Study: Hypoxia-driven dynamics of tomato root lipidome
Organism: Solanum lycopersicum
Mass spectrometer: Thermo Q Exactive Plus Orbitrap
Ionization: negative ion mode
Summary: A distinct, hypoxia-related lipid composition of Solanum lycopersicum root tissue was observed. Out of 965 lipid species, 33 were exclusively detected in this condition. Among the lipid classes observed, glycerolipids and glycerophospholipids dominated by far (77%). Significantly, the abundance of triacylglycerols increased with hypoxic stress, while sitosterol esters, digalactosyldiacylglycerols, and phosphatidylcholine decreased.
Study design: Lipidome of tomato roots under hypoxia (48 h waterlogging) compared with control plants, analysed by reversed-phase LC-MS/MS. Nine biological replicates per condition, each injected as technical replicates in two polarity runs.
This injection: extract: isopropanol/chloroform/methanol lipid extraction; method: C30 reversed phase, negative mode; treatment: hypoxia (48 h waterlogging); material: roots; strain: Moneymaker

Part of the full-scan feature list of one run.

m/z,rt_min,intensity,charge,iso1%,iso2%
145.0495,32.66,4.6e5,-,-,-
207.8361,32.66,1.9e5,-,-,-
187.0604,32.69,6.4e4,-,-,-
180.0658,32.74,5.5e4,-,-,-
113.0231,32.77,3.7e5,-,-,-
239.1286,32.77,9.8e4,-,-,-
213.1127,32.79,6.1e4,-,-,-
158.8921,32.82,9.4e4,-,-,-
112.9802,32.88,3.2e5,-,-,-
205.8391,32.90,2.0e5,-,-,-
112.9448,32.93,2.6e5,-,-,-
112.9918,32.93,5.2e4,-,-,-
215.0092,33.04,8.3e4,-,-,-
112.9456,33.06,2.9e5,-,-,-
194.0815,33.09,3.7e5,-,-,-
158.8920,33.09,9.2e4,-,-,-
113.0227,33.12,3.8e5,-,-,-
112.9804,33.12,3.0e5,-,-,-
167.0703,33.12,5.4e4,-,-,-
152.0342,33.15,1.7e5,-,-,-
208.1418,33.17,5.4e4,-,-,-
113.0238,33.25,2.5e5,-,-,-
139.0057,33.28,8.0e4,-,-,-
323.0473,33.31,6.6e4,-,-,-
211.8457,33.31,5.5e4,-,-,-
112.9803,33.39,3.1e5,-,-,-
215.0920,33.42,5.7e4,-,-,-
100.9321,33.52,4.7e5,-,-,-
158.8919,33.55,9.3e4,-,-,-
112.9883,33.60,3.4e5,-,-,-
209.8332,33.60,7.4e4,-,-,-
112.9975,33.66,8.9e4,-,-,-
145.0494,33.71,4.9e5,-,-,-
227.9815,33.71,1.7e5,-,-,-
408.1722,33.71,5.4e4,-,-,-
112.9803,33.85,3.1e5,-,-,-
100.9321,33.87,4.8e5,-,-,-
113.0242,33.87,1.7e5,-,-,-
158.8919,33.96,1.1e5,-,-,-
113.0229,33.98,3.8e5,-,-,-
